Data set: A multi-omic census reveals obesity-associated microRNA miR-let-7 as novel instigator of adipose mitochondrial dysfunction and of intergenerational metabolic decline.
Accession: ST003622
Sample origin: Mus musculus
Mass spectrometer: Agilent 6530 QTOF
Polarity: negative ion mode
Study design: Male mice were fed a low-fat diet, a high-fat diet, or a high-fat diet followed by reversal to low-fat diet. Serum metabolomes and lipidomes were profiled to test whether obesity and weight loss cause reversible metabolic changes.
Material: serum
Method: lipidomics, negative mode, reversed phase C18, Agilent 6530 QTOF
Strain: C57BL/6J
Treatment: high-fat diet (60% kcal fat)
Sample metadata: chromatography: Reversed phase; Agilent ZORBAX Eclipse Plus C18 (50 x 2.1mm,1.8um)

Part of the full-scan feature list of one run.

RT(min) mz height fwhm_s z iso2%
12.70 271.090 1.6e3 23 - -
12.71 151.002 1.4e3 169 - -
12.71 303.003 1.2e3 16 - -
12.71 947.020 1.2e3 60 - -
12.72 253.035 2.2e3 40 - -
12.72 179.059 1.4e3 3 - -
12.72 551.219 2.2e3 17 - -
12.72 1012.985 1.1e3 59 - -
12.73 337.232 1.2e3 15 - -
12.74 446.203 1.5e3 6 - -
12.74 174.004 1.3e3 11 - -
12.74 456.031 1.1e3 13 - -
12.75 610.988 2.1e3 4 - -
12.75 611.038 1.6e3 4 - -
12.75 270.095 1.4e3 13 - -
12.75 195.088 1.3e3 5 - -
12.76 745.035 1.6e3 8 - -
12.76 373.207 1.2e3 4 - -
12.76 198.050 1.1e3 4 - -
12.76 309.177 1.7e3 14 - -
12.76 203.035 1.6e3 11 - -
12.76 239.002 1.4e3 8 - -
12.76 422.995 1.3e3 43 - -
12.76 512.354 1.1e3 28 - -
12.78 376.105 1.3e3 26 - -
12.78 181.072 1.1e3 4 - -
12.80 693.008 1.9e3 45 - -
12.81 400.153 1.4e3 3 - -
12.81 337.238 1.2e3 4 - -
12.81 627.222 1.1e3 9 - -
12.81 101.002 2.6e3 19 - -
12.81 301.013 1.5e3 4 - -
12.82 373.199 1.1e3 7 - -
12.83 896.994 1.2e3 43 - -
12.84 568.997 1.2e3 18 - -
12.85 203.032 1.6e3 3 - -
12.85 624.979 1.2e3 41 - -
12.86 469.206 2.6e3 5 - -
12.86 352.214 1.3e3 4 - -
12.86 151.004 1.3e3 7 - -
